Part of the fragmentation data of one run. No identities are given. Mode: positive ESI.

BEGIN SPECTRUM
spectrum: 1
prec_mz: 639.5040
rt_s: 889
peak_mz | abundance
---: | ---:
233.1767 | 76
344.3086 | 70
385.9152 | 64
555.4562 | 105
563.3531 | 64
585.5646 | 105
593.9485 | 60
624.6031 | 92
635.6896 | 86
639.5080 | 999
END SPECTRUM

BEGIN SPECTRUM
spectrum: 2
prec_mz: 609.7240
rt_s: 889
peak_mz | abundance
---: | ---:
199.0008 | 999
221.0784 | 545
353.2099 | 605
415.0296 | 605
437.2749 | 545
482.0714 | 727
512.3542 | 575
END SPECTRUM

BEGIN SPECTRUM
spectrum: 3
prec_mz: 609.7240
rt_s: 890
peak_mz | abundance
---: | ---:
252.1988 | 384
281.3052 | 577
299.3107 | 845
325.1143 | 384
355.0802 | 807
356.0812 | 999
444.7690 | 384
474.9558 | 480
503.9774 | 384
551.1070 | 403
565.2769 | 480
569.3907 | 519
571.8387 | 384
602.4189 | 442
END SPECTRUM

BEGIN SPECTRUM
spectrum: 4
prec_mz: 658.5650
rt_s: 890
peak_mz | abundance
---: | ---:
89.0623 | 463
329.2006 | 511
366.2990 | 999
377.2203 | 487
431.1378 | 633
490.2373 | 438
642.4839 | 804
END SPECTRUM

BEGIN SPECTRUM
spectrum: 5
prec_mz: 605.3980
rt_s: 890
peak_mz | abundance
---: | ---:
114.0911 | 500
144.0728 | 435
181.0478 | 478
237.1107 | 847
251.1342 | 435
319.1163 | 999
452.9482 | 543
485.3914 | 608
END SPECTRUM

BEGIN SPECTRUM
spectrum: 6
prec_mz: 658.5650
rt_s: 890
peak_mz | abundance
---: | ---:
133.0898 | 103
250.8988 | 87
265.1837 | 207
307.1952 | 109
320.2675 | 56
342.3404 | 50
358.9322 | 50
453.3682 | 80
465.5229 | 53
490.2442 | 74
539.4131 | 48
594.2081 | 56
603.2409 | 48
658.5604 | 999
END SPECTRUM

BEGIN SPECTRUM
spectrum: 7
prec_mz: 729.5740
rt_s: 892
peak_mz | abundance
---: | ---:
175.1286 | 384
233.9643 | 384
307.2090 | 999
348.9819 | 519
565.2112 | 557
588.1703 | 346
648.9683 | 673
689.5800 | 404
END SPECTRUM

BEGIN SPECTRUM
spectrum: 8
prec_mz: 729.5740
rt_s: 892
peak_mz | abundance
---: | ---:
107.9740 | 719
195.0007 | 879
224.9751 | 959
293.1754 | 999
293.2092 | 759
435.2778 | 759
452.9540 | 999
529.3102 | 959
689.5718 | 799
END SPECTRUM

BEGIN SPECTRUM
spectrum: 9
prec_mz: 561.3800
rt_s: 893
peak_mz | abundance
---: | ---:
269.2857 | 523
301.0772 | 880
304.0224 | 666
345.1157 | 476
360.2163 | 595
385.1825 | 999
403.2379 | 595
439.7914 | 428
519.4558 | 476
533.3041 | 595
558.9882 | 523
END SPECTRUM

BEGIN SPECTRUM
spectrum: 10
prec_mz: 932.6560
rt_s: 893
peak_mz | abundance
---: | ---:
235.0598 | 44
550.8716 | 36
661.5383 | 93
728.7262 | 51
806.0879 | 36
850.9697 | 38
932.6458 | 999
END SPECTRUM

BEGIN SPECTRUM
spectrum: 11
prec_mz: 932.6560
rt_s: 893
peak_mz | abundance
---: | ---:
412.2715 | 54
535.1619 | 44
615.9236 | 36
653.4306 | 46
741.7378 | 38
762.5339 | 38
773.5087 | 36
779.4916 | 56
791.6241 | 63
836.5786 | 46
841.5758 | 46
844.0525 | 50
914.6431 | 75
932.6457 | 999
END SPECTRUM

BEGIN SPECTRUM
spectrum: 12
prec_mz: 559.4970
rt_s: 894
peak_mz | abundance
---: | ---:
147.0006 | 225
203.0326 | 261
203.1380 | 308
246.0769 | 237
259.0024 | 284
265.2241 | 237
266.0150 | 284
275.2804 | 237
279.1552 | 355
402.9747 | 355
430.8323 | 474
514.2178 | 249
519.4458 | 999
520.4518 | 344
END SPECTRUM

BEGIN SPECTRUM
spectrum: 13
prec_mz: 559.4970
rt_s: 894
peak_mz | abundance
---: | ---:
85.1046 | 140
109.8801 | 133
256.9757 | 184
303.2424 | 147
305.1448 | 575
305.2192 | 317
319.1529 | 133
347.1811 | 184
437.9512 | 177
463.2998 | 214
519.3802 | 155
519.4285 | 265
519.4530 | 988
559.4982 | 999
END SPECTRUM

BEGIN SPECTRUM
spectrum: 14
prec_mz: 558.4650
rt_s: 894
peak_mz | abundance
---: | ---:
80.9511 | 571
281.0994 | 408
343.0716 | 469
357.1508 | 449
385.2463 | 489
474.3846 | 999
517.9406 | 367
518.1888 | 367
END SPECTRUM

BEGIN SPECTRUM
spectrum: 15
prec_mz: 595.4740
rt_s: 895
peak_mz | abundance
---: | ---:
160.9880 | 875
219.0644 | 843
269.0368 | 593
281.0455 | 656
389.1642 | 562
479.2971 | 905
487.1994 | 593
524.3431 | 999
END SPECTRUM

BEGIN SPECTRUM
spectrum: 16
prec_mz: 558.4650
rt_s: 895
peak_mz | abundance
---: | ---:
89.0573 | 999
280.0850 | 627
325.2411 | 557
330.2762 | 557
336.1229 | 441
461.0422 | 487
519.2496 | 604
END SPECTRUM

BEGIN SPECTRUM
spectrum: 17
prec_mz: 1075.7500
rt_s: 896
peak_mz | abundance
---: | ---:
239.0984 | 148
356.0848 | 69
409.2231 | 60
447.1189 | 69
506.1082 | 66
520.0900 | 121
715.4855 | 66
822.1348 | 79
842.9041 | 74
912.6539 | 60
946.3563 | 107
1017.1976 | 66
1034.8909 | 63
1075.7600 | 999
END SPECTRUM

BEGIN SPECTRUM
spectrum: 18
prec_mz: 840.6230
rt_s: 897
peak_mz | abundance
---: | ---:
302.0266 | 97
331.0207 | 171
544.8097 | 117
613.9628 | 97
677.0139 | 229
732.9368 | 102
773.0942 | 171
840.6145 | 999
END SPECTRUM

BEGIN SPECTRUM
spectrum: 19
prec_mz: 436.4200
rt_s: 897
peak_mz | abundance
---: | ---:
116.1113 | 332
177.1080 | 205
239.1253 | 176
281.2172 | 205
340.1756 | 195
354.3628 | 886
354.3770 | 999
354.3933 | 439
355.3811 | 654
END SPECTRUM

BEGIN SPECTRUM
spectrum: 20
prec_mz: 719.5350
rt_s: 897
peak_mz | abundance
---: | ---:
177.1189 | 83
237.0801 | 74
289.0328 | 64
301.1489 | 83
372.9677 | 61
451.2026 | 61
597.9369 | 101
672.7856 | 61
673.4406 | 86
674.5040 | 61
680.2294 | 58
719.5452 | 999
END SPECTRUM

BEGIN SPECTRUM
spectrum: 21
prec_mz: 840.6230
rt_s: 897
peak_mz | abundance
---: | ---:
167.0983 | 870
611.8881 | 741
616.4302 | 805
634.0599 | 999
646.3869 | 935
696.9734 | 902
711.4731 | 580
724.9739 | 902
END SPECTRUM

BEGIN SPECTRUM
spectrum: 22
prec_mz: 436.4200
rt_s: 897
peak_mz | abundance
---: | ---:
90.9745 | 76
172.1763 | 56
173.1262 | 62
265.0858 | 53
270.0830 | 73
291.1899 | 62
354.3729 | 999
354.3934 | 797
END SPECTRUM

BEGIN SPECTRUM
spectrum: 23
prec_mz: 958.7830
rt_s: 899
peak_mz | abundance
---: | ---:
117.0948 | 61
326.1119 | 48
601.5234 | 45
681.5557 | 63
735.4943 | 53
802.7529 | 86
824.9403 | 50
855.4581 | 48
874.6343 | 45
890.9188 | 50
958.7781 | 999
END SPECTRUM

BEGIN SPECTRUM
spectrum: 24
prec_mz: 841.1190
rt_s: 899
peak_mz | abundance
---: | ---:
291.1195 | 54
433.9055 | 49
512.0255 | 67
641.4318 | 40
737.5137 | 51
740.8413 | 49
761.0158 | 54
785.4393 | 47
801.1173 | 47
841.1271 | 999
END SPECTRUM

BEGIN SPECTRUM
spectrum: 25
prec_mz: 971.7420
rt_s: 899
peak_mz | abundance
---: | ---:
247.0704 | 43
570.9507 | 72
887.1069 | 33
897.6987 | 37
908.5672 | 37
930.9136 | 46
971.7390 | 999
END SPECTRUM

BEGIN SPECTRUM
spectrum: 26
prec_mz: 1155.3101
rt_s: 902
peak_mz | abundance
---: | ---:
744.7023 | 113
897.0330 | 157
909.3187 | 132
980.9112 | 119
1064.5232 | 182
1155.3167 | 999
END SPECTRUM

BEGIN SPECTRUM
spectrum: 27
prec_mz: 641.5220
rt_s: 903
peak_mz | abundance
---: | ---:
111.1179 | 353
217.1232 | 264
293.0734 | 323
373.3082 | 602
395.8073 | 382
415.2527 | 294
417.9848 | 485
419.1464 | 999
608.2883 | 338
END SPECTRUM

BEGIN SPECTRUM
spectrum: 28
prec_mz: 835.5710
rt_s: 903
peak_mz | abundance
---: | ---:
85.1027 | 88
233.1726 | 61
275.1713 | 53
580.4518 | 53
711.3770 | 67
722.5162 | 56
784.8511 | 56
787.0489 | 70
787.5511 | 79
821.0590 | 53
835.5750 | 999
END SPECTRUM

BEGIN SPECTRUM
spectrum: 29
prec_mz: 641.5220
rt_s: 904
peak_mz | abundance
---: | ---:
281.1181 | 882
415.2491 | 617
505.3438 | 999
562.4110 | 911
600.9625 | 706
614.4453 | 764
END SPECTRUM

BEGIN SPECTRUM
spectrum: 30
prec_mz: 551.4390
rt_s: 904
peak_mz | abundance
---: | ---:
98.9934 | 845
185.0195 | 487
194.0731 | 461
235.0473 | 487
295.3226 | 461
335.2095 | 666
353.0330 | 487
357.1430 | 487
383.1261 | 999
384.1898 | 743
439.2073 | 461
447.0627 | 845
515.3741 | 538
549.7372 | 513
END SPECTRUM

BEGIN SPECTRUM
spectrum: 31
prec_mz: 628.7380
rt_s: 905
peak_mz | abundance
---: | ---:
151.0942 | 479
232.0152 | 416
362.1469 | 375
362.8999 | 479
382.1825 | 583
390.2715 | 999
415.2523 | 541
528.8776 | 416
602.3222 | 375
END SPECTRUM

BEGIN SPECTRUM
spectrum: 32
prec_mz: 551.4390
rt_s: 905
peak_mz | abundance
---: | ---:
179.0702 | 757
186.9942 | 545
204.0688 | 999
282.3041 | 636
289.1680 | 848
317.2120 | 696
383.1743 | 999
422.3118 | 696
424.6581 | 576
469.9393 | 606
END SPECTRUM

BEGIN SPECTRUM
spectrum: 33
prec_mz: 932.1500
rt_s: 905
peak_mz | abundance
---: | ---:
161.0132 | 14
363.0248 | 14
643.7118 | 15
644.8137 | 14
679.1343 | 14
774.6135 | 14
789.5832 | 27
793.5339 | 14
850.9559 | 18
886.9489 | 14
890.9485 | 14
914.3275 | 23
914.6488 | 14
932.1459 | 999
END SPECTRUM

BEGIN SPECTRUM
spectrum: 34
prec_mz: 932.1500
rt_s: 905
peak_mz | abundance
---: | ---:
349.2452 | 27
420.2755 | 24
561.9949 | 31
695.2796 | 33
711.8292 | 24
760.4846 | 24
775.0513 | 37
811.9225 | 29
839.8063 | 21
850.9226 | 21
887.3743 | 24
932.1408 | 999
END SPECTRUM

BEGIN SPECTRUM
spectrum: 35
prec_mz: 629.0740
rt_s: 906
peak_mz | abundance
---: | ---:
209.0880 | 78
283.3340 | 40
326.2974 | 27
343.1228 | 27
458.9323 | 60
569.5119 | 28
583.2840 | 54
612.6296 | 27
618.8181 | 49
629.0767 | 999
END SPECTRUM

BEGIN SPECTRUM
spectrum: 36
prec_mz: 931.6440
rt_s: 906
peak_mz | abundance
---: | ---:
467.1665 | 18
588.0617 | 21
591.9630 | 24
774.6338 | 26
806.9448 | 21
917.5967 | 19
931.6462 | 999
END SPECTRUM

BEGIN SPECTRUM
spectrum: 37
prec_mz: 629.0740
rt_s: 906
peak_mz | abundance
---: | ---:
207.1397 | 403
263.1560 | 577
372.0934 | 442
372.6740 | 403
387.1854 | 384
416.2621 | 403
425.1524 | 519
461.0859 | 999
466.8429 | 461
535.2038 | 730
547.9138 | 384
588.5447 | 480
620.2017 | 461
624.9832 | 557
END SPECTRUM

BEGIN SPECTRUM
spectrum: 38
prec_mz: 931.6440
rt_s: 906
peak_mz | abundance
---: | ---:
262.1108 | 18
301.1940 | 13
316.8080 | 13
545.8615 | 26
584.9836 | 18
662.4313 | 13
663.7527 | 17
729.5897 | 14
846.4486 | 15
900.1841 | 13
924.6550 | 14
931.6416 | 999
END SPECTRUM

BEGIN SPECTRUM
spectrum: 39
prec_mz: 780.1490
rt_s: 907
peak_mz | abundance
---: | ---:
172.1040 | 69
242.1441 | 36
390.1117 | 49
554.2017 | 39
561.4824 | 36
692.9389 | 43
719.4960 | 49
780.1530 | 999
END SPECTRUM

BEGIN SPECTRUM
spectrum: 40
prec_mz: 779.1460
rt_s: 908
peak_mz | abundance
---: | ---:
90.9727 | 39
147.0988 | 46
281.2944 | 32
303.2275 | 68
347.6953 | 63
353.9960 | 31
459.7915 | 58
479.1182 | 38
483.4867 | 34
555.9549 | 39
583.1671 | 75
698.9623 | 36
739.3992 | 94
779.1526 | 999
END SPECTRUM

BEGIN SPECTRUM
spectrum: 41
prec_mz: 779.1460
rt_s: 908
peak_mz | abundance
---: | ---:
269.2190 | 55
301.0839 | 36
428.3526 | 34
498.1231 | 51
637.5001 | 36
647.5161 | 41
696.9354 | 34
698.4546 | 57
779.1494 | 999
END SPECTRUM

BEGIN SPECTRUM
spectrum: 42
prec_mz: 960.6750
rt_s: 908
peak_mz | abundance
---: | ---:
243.9464 | 546
692.4146 | 471
761.6046 | 659
803.0193 | 377
850.5594 | 377
932.1254 | 433
932.3552 | 999
END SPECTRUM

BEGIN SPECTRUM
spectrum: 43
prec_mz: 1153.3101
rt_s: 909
peak_mz | abundance
---: | ---:
528.9750 | 60
843.9659 | 45
1043.9629 | 90
1153.2930 | 999
END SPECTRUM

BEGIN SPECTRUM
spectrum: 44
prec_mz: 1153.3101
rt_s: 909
peak_mz | abundance
---: | ---:
357.0785 | 677
466.3353 | 580
842.1933 | 612
857.5467 | 999
887.8633 | 677
957.9524 | 741
1063.2689 | 806
END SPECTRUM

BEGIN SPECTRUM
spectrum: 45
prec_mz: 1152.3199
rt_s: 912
peak_mz | abundance
---: | ---:
301.0791 | 999
371.1171 | 932
373.0860 | 599
905.7274 | 599
1132.5176 | 799
END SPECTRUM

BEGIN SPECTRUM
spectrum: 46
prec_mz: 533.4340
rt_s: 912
peak_mz | abundance
---: | ---:
124.0889 | 647
303.0990 | 333
327.8077 | 999
337.1827 | 444
437.2808 | 407
452.9563 | 592
459.2079 | 481
485.3140 | 333
493.4255 | 370
516.2336 | 333
END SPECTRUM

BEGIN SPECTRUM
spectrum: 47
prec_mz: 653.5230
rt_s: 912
peak_mz | abundance
---: | ---:
142.9720 | 70
262.1527 | 56
339.0129 | 59
341.1393 | 93
375.3183 | 93
460.2523 | 51
471.4544 | 189
499.8338 | 53
507.3500 | 96
513.3175 | 62
522.3022 | 53
572.9431 | 68
653.5300 | 999
END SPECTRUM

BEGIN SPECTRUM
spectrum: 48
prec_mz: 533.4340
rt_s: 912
peak_mz | abundance
---: | ---:
80.9522 | 317
104.1125 | 427
126.9760 | 219
155.1077 | 305
181.0823 | 219
253.0524 | 378
260.1334 | 366
273.1205 | 268
346.2260 | 999
351.2325 | 305
394.7029 | 268
420.2157 | 268
434.2303 | 329
441.6585 | 573
END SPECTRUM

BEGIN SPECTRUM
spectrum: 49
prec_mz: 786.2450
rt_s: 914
peak_mz | abundance
---: | ---:
242.9195 | 432
263.0429 | 749
263.1609 | 909
285.1564 | 999
339.1587 | 477
384.0672 | 704
494.0760 | 954
508.4815 | 500
558.8827 | 568
565.0174 | 409
662.4443 | 590
687.4904 | 409
743.2048 | 568
END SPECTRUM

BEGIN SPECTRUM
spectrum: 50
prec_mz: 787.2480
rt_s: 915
peak_mz | abundance
---: | ---:
132.1019 | 870
197.2102 | 935
217.0832 | 773
566.9742 | 580
714.5295 | 612
746.5699 | 645
770.7427 | 999
774.0247 | 645
END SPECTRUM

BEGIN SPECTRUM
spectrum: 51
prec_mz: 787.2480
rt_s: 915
peak_mz | abundance
---: | ---:
236.1785 | 425
253.0995 | 425
296.1095 | 404
319.2059 | 404
532.6845 | 531
584.7131 | 531
627.4498 | 489
703.5073 | 999
705.5502 | 552
745.9855 | 510
END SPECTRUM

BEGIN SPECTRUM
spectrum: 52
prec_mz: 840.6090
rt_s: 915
peak_mz | abundance
---: | ---:
277.2080 | 86
455.2476 | 90
478.1996 | 93
489.8047 | 62
522.7942 | 127
546.3354 | 65
629.1022 | 114
657.4235 | 86
677.4959 | 83
710.9771 | 62
719.3055 | 69
731.8166 | 65
825.0017 | 62
840.6156 | 999
END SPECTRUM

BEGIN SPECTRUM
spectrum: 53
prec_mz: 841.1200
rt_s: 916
peak_mz | abundance
---: | ---:
392.1356 | 77
393.1364 | 140
535.1469 | 111
600.9204 | 51
620.0488 | 102
632.0400 | 85
685.6694 | 60
841.1100 | 999
END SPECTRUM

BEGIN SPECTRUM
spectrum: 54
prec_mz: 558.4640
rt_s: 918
peak_mz | abundance
---: | ---:
133.0890 | 874
217.0433 | 791
329.2130 | 999
387.3372 | 874
435.1943 | 749
END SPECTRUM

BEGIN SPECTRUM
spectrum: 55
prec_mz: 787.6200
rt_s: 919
peak_mz | abundance
---: | ---:
186.9403 | 45
200.9522 | 51
210.1263 | 53
351.1469 | 43
374.0023 | 39
427.4229 | 43
559.2657 | 47
647.9302 | 51
662.4639 | 43
702.5896 | 37
703.2864 | 53
720.4993 | 57
787.6296 | 999
END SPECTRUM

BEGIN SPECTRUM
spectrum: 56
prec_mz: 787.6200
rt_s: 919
peak_mz | abundance
---: | ---:
277.1515 | 999
521.2812 | 685
522.3943 | 514
529.4906 | 542
647.2475 | 514
682.9968 | 742
760.1628 | 656
END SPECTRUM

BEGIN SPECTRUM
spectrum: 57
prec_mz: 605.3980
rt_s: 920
peak_mz | abundance
---: | ---:
198.9709 | 759
238.1200 | 879
371.2526 | 799
437.2227 | 719
438.2388 | 719
449.2518 | 799
453.3625 | 999
463.0865 | 879
603.3640 | 759
END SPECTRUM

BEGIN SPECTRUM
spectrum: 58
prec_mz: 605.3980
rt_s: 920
peak_mz | abundance
---: | ---:
336.2217 | 888
390.2592 | 961
437.2256 | 740
447.2505 | 888
495.2588 | 740
505.3562 | 703
519.3876 | 740
549.3461 | 777
573.6762 | 999
END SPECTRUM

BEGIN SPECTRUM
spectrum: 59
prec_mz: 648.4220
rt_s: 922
peak_mz | abundance
---: | ---:
142.9356 | 590
165.9257 | 408
208.1332 | 408
327.3438 | 522
343.0609 | 590
443.9580 | 477
495.1065 | 431
500.5670 | 999
551.3425 | 454
559.4926 | 613
570.1554 | 704
613.9495 | 454
631.4777 | 454
644.0336 | 726
END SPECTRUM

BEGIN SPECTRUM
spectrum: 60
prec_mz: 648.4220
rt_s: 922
peak_mz | abundance
---: | ---:
217.0539 | 540
293.3194 | 486
398.2923 | 486
479.2260 | 567
497.0067 | 756
516.1310 | 783
552.3250 | 729
579.6516 | 540
602.1932 | 999
644.7963 | 486
END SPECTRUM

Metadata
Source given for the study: cover crops
Preparation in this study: Root exudates analyzed by UPLC coupled to Xevo G2-XS Q-TOF mass spectrometer in fast DDA mode.
Run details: material: root exudate
Study: CoverCrop RootExudates LCMS/MS DDA
Tags: cover crops
